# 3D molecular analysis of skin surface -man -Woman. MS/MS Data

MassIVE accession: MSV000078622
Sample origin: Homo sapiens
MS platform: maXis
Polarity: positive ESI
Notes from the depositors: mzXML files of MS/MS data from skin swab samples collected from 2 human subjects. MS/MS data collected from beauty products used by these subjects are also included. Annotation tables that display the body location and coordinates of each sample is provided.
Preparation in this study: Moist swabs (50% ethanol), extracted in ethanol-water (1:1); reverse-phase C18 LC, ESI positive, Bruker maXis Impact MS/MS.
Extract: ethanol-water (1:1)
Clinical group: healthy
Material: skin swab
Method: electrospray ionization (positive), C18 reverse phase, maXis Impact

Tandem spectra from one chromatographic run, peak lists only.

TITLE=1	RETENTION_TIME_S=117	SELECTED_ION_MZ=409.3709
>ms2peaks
  100.879:365
  115.033:276
  124.114:382
  125.056:292
  142.120:284
  143.123:301
  160.127:374
  184.078:268
  211.945:244
  218.174:999
  219.199:358
  226.954:284
  241.903:260
  249.121:374
  257.239:382
  272.708:284
  276.220:715
  307.139:244
  318.141:349
  321.211:333
  323.219:341
  343.911:236
  389.680:536
  391.209:236
  406.281:244
  407.101:292
  407.152:309
  407.694:260
END

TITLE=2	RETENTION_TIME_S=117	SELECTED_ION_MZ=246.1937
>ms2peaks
  111.041:245
  118.978:678
  128.947:735
  129.017:848
  130.084:791
  135.025:999
  147.107:301
  152.003:716
  164.983:791
  179.114:905
  180.125:754
  182.013:584
  185.116:377
  186.116:697
  188.101:528
  200.090:660
  201.124:716
  202.895:923
  202.980:697
  207.046:923
  209.012:754
  209.110:490
  210.987:678
  226.178:848
  229.015:829
  229.123:811
END

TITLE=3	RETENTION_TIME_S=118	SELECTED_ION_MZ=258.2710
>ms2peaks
  95.046:409
  101.059:573
  112.010:442
  114.087:508
  121.063:917
  124.905:606
  126.093:671
  129.103:573
  130.998:360
  134.937:737
  135.079:835
  155.974:999
  160.992:720
  164.113:720
  164.914:786
  165.052:491
  170.057:638
  173.148:557
  179.109:655
  181.040:655
  182.093:573
  197.148:704
  204.064:524
  211.045:557
  217.031:540
  217.092:671
  221.033:622
  223.052:704
END

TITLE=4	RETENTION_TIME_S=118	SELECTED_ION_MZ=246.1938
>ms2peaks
  90.906:746
  95.023:647
  99.077:141
  110.005:999
  127.831:633
  144.996:535
  171.115:760
  177.024:717
  187.098:675
  203.082:732
  207.132:732
  211.135:577
  213.120:605
  218.079:464
  226.157:732
  227.173:591
  237.141:535
  241.798:872
  246.196:619
END

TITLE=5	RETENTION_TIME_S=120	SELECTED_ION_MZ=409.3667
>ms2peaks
  100.113:453
  103.076:772
  124.107:453
  129.100:546
  143.123:186
  146.917:359
  152.826:533
  160.126:999
  166.053:399
  203.102:373
  213.082:546
  215.921:745
  216.908:359
  218.169:599
  266.094:586
  274.749:413
  276.219:439
  302.124:506
  306.118:320
  306.170:320
  313.153:586
  341.234:399
  346.725:439
  355.247:386
  376.102:200
  380.864:373
  392.908:253
  407.795:479
END

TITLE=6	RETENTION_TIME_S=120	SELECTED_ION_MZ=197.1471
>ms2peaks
  95.015:356
  100.987:390
  112.024:597
  123.079:413
  143.021:562
  146.953:368
  151.082:632
  156.972:344
  170.979:333
  177.014:321
  188.117:666
  193.034:436
  195.105:999
  195.116:505
END

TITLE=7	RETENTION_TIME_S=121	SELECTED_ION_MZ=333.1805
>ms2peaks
  120.079:522
  130.084:701
  137.061:582
  151.077:626
  151.117:820
  160.139:701
  167.073:626
  186.127:567
  188.068:448
  201.121:731
  214.115:403
  226.190:835
  239.236:686
  241.055:432
  246.074:492
  252.158:418
  270.989:701
  287.066:492
  287.113:612
  291.149:477
  298.052:582
  315.138:477
  316.124:507
  317.130:537
  317.258:999
  331.130:642
  331.199:642
  331.663:656
END

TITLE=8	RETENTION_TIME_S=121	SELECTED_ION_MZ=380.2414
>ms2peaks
  96.972:672
  115.046:672
  124.998:706
  136.021:913
  141.163:723
  143.087:775
  199.016:655
  199.092:603
  219.076:586
  233.080:792
  239.107:637
  257.063:775
  270.115:672
  293.143:655
  318.219:568
  323.337:586
  328.095:861
  345.093:586
  345.977:999
  348.064:758
  355.180:706
  358.382:861
  363.141:672
  363.323:568
  377.173:586
  378.108:723
  378.170:810
  378.386:810
END

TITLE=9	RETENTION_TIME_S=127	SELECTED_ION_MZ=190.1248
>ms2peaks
  103.952:277
  106.071:306
  107.084:321
  114.937:306
  118.088:284
  127.042:350
  128.069:365
  140.953:262
  144.104:999
  144.960:95
  146.953:284
  149.961:489
  157.085:372
  167.970:576
  172.105:401
END

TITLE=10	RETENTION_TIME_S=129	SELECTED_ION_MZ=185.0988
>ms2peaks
  98.950:400
  108.042:389
  110.033:488
  113.966:644
  114.956:366
  116.019:488
  125.057:422
  125.988:455
  127.076:333
  139.041:611
  139.069:599
  141.090:411
  141.957:533
  149.984:400
  151.043:500
  153.052:999
  154.062:488
  155.130:344
  170.062:455
  182.943:422
  183.059:588
END

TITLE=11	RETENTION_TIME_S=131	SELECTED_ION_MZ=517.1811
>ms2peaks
  131.105:666
  173.002:791
  191.098:604
  197.059:916
  200.856:812
  227.983:979
  242.150:729
  244.945:812
  258.985:895
  261.144:645
  286.079:812
  286.826:770
  288.193:624
  293.109:604
  328.655:750
  357.137:999
  363.141:624
  454.028:541
  466.420:541
  472.707:999
  481.295:958
  483.187:916
  486.249:666
  496.722:812
  503.125:624
  514.206:645
  515.222:916
  515.262:562
END

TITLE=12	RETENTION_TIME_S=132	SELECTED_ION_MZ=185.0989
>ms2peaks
  94.044:694
  95.044:593
  97.967:390
  98.960:660
  110.039:660
  111.045:779
  111.102:779
  125.060:728
  132.984:626
  139.035:762
  140.040:626
  141.067:728
  143.959:644
  145.051:999
  145.099:897
  145.941:829
  153.056:813
  154.019:423
  154.057:982
  155.083:796
  155.108:525
  165.083:897
  166.107:745
  167.137:576
  169.044:559
  169.116:745
  183.059:711
  183.101:576
END

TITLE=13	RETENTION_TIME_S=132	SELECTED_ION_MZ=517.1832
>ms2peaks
  123.039:736
  132.077:701
  151.097:596
  159.074:789
  195.061:683
  201.119:701
  207.995:753
  250.908:999
  251.927:719
  267.160:736
  281.116:683
  290.139:596
  342.061:964
  362.273:736
  384.106:613
  385.195:701
  391.166:666
  407.156:666
  437.235:753
  439.074:579
  439.241:912
  459.726:666
  475.076:666
  488.652:999
  491.009:876
  501.132:666
  501.265:596
  514.228:771
END

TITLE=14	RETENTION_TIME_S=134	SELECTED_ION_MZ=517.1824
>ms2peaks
  108.873:967
  123.057:618
  149.833:650
  150.052:713
  164.917:587
  185.094:777
  202.946:650
  206.151:793
  259.061:650
  260.110:618
  275.043:666
  299.144:666
  300.131:603
  318.081:634
  330.208:777
  345.008:634
  363.076:793
  371.186:729
  373.064:777
  386.802:666
  396.105:729
  425.152:634
  487.769:713
  495.238:999
  508.742:761
  512.920:682
  513.240:841
  517.188:634
END

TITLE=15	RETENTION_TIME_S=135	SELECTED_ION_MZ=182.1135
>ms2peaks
  93.068:386
  95.907:386
  100.929:307
  100.953:421
  107.010:298
  127.073:359
  128.981:342
  139.984:579
  141.010:403
  141.956:473
  142.952:552
  153.058:377
  157.976:386
  159.121:394
  163.022:456
  164.102:368
  165.093:359
  167.072:999
  168.079:438
END

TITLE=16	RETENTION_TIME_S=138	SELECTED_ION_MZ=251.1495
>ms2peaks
  120.088:674
  133.161:557
  146.919:453
  165.093:569
  166.972:151
  171.115:604
  175.988:302
  183.978:418
  190.955:267
  190.997:430
  193.984:546
  196.074:407
  198.980:395
  203.023:418
  203.076:418
  206.033:337
  215.158:534
  216.067:511
  219.135:221
  220.956:407
  225.066:488
  232.076:999
  233.111:348
  248.747:395
  249.099:418
END

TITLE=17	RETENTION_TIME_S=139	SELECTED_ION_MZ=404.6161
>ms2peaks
  95.058:765
  123.048:827
  127.089:749
  130.052:718
  135.088:686
  155.031:765
  176.115:734
  199.064:734
  199.171:655
  214.202:796
  228.088:702
  242.051:749
  257.137:734
  274.057:999
  275.060:718
  283.135:983
  315.927:718
  329.156:702
  348.213:749
  352.033:734
  357.054:827
  365.690:796
  366.128:780
  388.098:671
  388.236:702
  389.098:827
  389.240:921
  401.307:858
END

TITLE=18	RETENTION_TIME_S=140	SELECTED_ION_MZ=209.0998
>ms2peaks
  101.935:603
  107.086:517
  133.101:586
  135.079:637
  143.989:810
  151.038:999
  160.044:792
  163.044:258
  168.111:948
  168.821:344
  176.049:827
  194.051:637
  194.153:689
END

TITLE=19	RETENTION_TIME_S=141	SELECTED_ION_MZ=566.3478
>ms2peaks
  127.035:718
  128.981:591
  130.084:732
  136.075:830
  165.103:690
  165.969:704
  197.137:591
  209.087:633
  211.074:690
  255.035:732
  266.893:633
  270.151:690
  286.190:901
  303.998:676
  317.116:605
  340.102:619
  384.196:690
  386.180:999
  460.205:605
  477.009:690
  486.223:788
  495.260:704
  542.448:901
  548.061:845
  559.210:718
  563.269:929
  563.340:704
  564.039:746
END

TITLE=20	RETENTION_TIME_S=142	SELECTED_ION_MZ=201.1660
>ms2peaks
  110.972:430
  111.081:500
  115.951:500
  121.054:500
  122.050:500
  125.023:418
  131.098:349
  137.018:523
  138.083:441
  140.042:999
  149.011:302
  153.090:151
  155.071:964
  163.072:476
  179.045:430
  180.983:604
  189.044:488
  199.064:534
  199.114:337
END

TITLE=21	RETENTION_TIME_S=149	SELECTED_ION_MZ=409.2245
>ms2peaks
  92.046:564
  120.080:517
  123.079:658
  129.110:705
  139.044:564
  160.115:505
  173.088:670
  192.054:552
  196.093:646
  198.088:517
  207.081:552
  222.082:929
  250.076:646
  251.097:999
  252.996:623
  281.153:564
  304.217:540
  307.251:540
  309.049:505
  319.132:505
  326.188:540
  340.921:540
  342.175:552
  343.719:611
  348.971:623
  402.180:517
  405.027:752
  405.223:599
END

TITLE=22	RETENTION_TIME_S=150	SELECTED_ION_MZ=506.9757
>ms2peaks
  110.070:432
  181.096:398
  207.806:500
  209.088:415
  213.123:406
  215.127:389
  245.136:423
  253.072:415
  283.175:533
  285.285:432
  300.162:592
  313.089:381
  327.062:381
  381.152:449
  408.442:432
  463.554:406
  487.151:643
  488.930:449
  489.982:457
  495.242:457
  497.748:465
  499.298:542
  501.267:457
  501.590:432
  503.786:440
  504.033:999
  504.300:440
  504.966:576
END

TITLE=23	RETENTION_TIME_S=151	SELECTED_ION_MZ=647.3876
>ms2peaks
  122.092:265
  141.069:288
  149.969:254
  157.060:299
  165.029:254
  185.054:248
  194.095:322
  200.191:361
  201.091:299
  238.870:248
  244.096:305
  265.141:254
  317.140:356
  332.187:305
  351.156:254
  389.150:299
  401.243:485
  428.884:316
  429.231:999
  459.757:339
  484.693:293
  500.273:830
  501.114:305
  501.272:457
  502.291:277
  596.770:305
  640.799:333
  644.845:322
END

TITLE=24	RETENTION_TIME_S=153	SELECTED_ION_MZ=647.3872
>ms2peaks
  103.094:515
  197.101:464
  204.084:545
  227.105:474
  292.084:464
  316.151:999
  363.657:596
  367.145:787
  400.152:575
  401.191:515
  429.218:464
  429.264:676
  464.136:454
  470.287:575
  476.309:565
  478.122:444
  500.273:656
  512.614:474
  515.005:596
  518.611:605
  556.948:464
  583.524:626
  585.757:494
  597.640:585
  628.891:474
  644.285:454
  645.371:585
  647.385:484
END

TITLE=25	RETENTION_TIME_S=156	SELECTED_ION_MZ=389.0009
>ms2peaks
  130.102:193
  141.164:193
  159.116:214
  183.029:214
  186.130:219
  193.062:206
  198.983:240
  245.161:249
  251.075:206
  269.890:223
  280.131:240
  285.070:193
  295.160:201
  299.708:219
  326.767:206
  333.169:364
  360.692:232
  373.072:279
  377.258:287
  384.460:501
  384.709:999
  384.955:489
  385.213:223
  385.715:261
  386.188:201
  386.888:244
  387.106:201
  387.208:197
END

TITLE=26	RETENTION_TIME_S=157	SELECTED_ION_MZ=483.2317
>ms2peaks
  115.001:564
  122.035:564
  127.087:615
  151.078:615
  187.122:756
  207.872:525
  251.132:615
  253.148:807
  261.158:577
  267.153:628
  283.111:756
  315.127:999
  320.050:564
  353.188:730
  393.109:858
  418.721:769
  421.172:717
  423.077:602
  435.986:692
  439.717:743
  445.994:564
  448.536:602
  453.070:845
  454.239:769
  454.664:743
  480.235:987
  480.854:551
  481.038:577
END

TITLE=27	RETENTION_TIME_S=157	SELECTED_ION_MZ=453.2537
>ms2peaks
  115.040:458
  129.103:495
  177.078:412
  178.003:440
  181.045:403
  187.114:477
  203.048:403
  209.078:468
  227.104:523
  243.130:458
  258.105:541
  284.187:623
  297.215:477
  300.180:449
  308.068:458
  310.174:486
  367.142:431
  383.982:568
  385.922:532
  394.145:431
  401.152:422
  430.956:468
  433.654:486
  443.946:660
  444.474:550
  444.772:559
  448.271:734
  451.213:999
END

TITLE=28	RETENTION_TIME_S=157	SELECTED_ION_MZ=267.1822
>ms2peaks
  95.083:454
  109.106:558
  133.067:558
  137.131:623
  146.861:714
  164.082:467
  165.987:415
  172.048:532
  173.015:584
  177.048:545
  187.112:519
  187.951:467
  196.205:467
  205.089:571
  209.078:649
  212.203:597
  214.946:480
  224.106:467
  226.094:532
  231.210:506
  233.150:428
  239.052:480
  249.108:714
  250.083:597
  265.104:999
  265.137:506
  265.216:649
END

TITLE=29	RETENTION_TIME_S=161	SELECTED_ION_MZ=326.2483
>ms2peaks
  112.079:176
  123.051:185
  133.085:440
  134.093:167
  147.040:149
  148.051:161
  157.107:152
  159.984:152
  163.044:155
  175.036:325
  175.100:289
  176.041:146
  181.049:234
  183.062:176
  183.118:158
  217.116:267
  233.074:210
  235.982:170
  237.108:152
  257.026:146
  268.271:158
  278.124:170
  285.276:999
  302.989:182
  306.024:161
  309.189:231
  323.652:149
  324.093:149
END

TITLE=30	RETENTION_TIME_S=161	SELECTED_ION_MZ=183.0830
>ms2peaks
  86.087:202
  99.041:298
  121.058:213
  123.042:999
  124.117:275
  125.022:196
  128.051:258
  128.988:264
  138.926:348
  139.116:191
  140.044:281
  141.957:196
  153.060:219
  154.057:253
  155.028:303
  155.069:657
  156.076:208
  158.994:247
  168.863:180
  170.055:73
  181.045:213
END
